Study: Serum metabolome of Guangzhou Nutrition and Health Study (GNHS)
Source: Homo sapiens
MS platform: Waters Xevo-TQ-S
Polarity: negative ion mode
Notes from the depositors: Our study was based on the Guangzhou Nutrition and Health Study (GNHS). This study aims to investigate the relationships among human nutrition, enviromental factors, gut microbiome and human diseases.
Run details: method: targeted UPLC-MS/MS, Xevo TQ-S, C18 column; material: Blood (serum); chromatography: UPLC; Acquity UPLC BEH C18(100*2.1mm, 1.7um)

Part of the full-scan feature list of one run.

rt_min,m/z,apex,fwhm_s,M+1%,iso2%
1.82,209.900,7.6e3,1,-,-
1.82,307.900,4.0e3,2,-,-
1.84,300.000,3.6e4,4,-,-
1.86,209.900,3.3e3,2,-,-
1.90,179.900,7.3e4,1,-,-
1.91,263.000,1.2e5,8,-,-
1.91,209.900,1.2e4,2,-,-
1.99,237.000,7.7e3,4,-,-
2.00,209.900,4.5e3,2,-,-
2.03,179.900,7.0e4,2,-,-
2.04,270.000,1.8e5,5,-,-
2.12,270.000,1.9e5,5,-,-
2.12,300.000,1.7e4,2,-,-
2.14,269.000,4.2e2,2,-,-
2.17,179.900,6.9e4,5,-,-
2.17,300.000,1.8e4,1,-,-
2.17,209.900,3.8e3,3,-,-
2.21,443.100,6.5e4,4,-,-
2.21,307.900,9.4e3,1,-,-
2.24,237.000,1.1e5,6,-,-
2.24,300.000,3.1e4,4,-,-
2.25,251.000,3.0e4,4,-,-
2.29,209.900,3.5e3,1,-,-
2.31,209.900,7.0e3,1,-,-
2.32,239.900,5.5e5,4,-,-
2.33,300.000,1.9e4,1,-,-
2.35,263.000,1.1e4,2,-,-
2.39,300.000,3.2e4,3,-,-
2.40,307.900,2.1e4,1,-,-
2.43,239.900,1.1e4,2,-,-
2.43,263.000,7.2e3,1,-,-
2.47,300.000,3.7e4,2,-,-
2.48,237.000,3.2e5,4,-,-
2.50,300.000,6.7e3,2,-,-
2.54,300.000,2.8e4,1,-,-
2.62,251.000,2.1e4,3,-,-
2.62,325.900,1.8e4,2,-,-
2.63,280.900,1.4e5,3,-,-
2.68,209.900,7.6e5,4,-,-
2.68,476.100,1.0e4,1,-,-
2.71,263.000,1.9e5,3,-,-
2.71,300.000,2.3e4,3,-,-
2.76,251.000,2.1e5,6,-,-
2.79,300.000,1.4e4,1,-,-
2.81,263.000,1.4e4,2,-,-
2.86,300.000,3.7e4,2,-,-
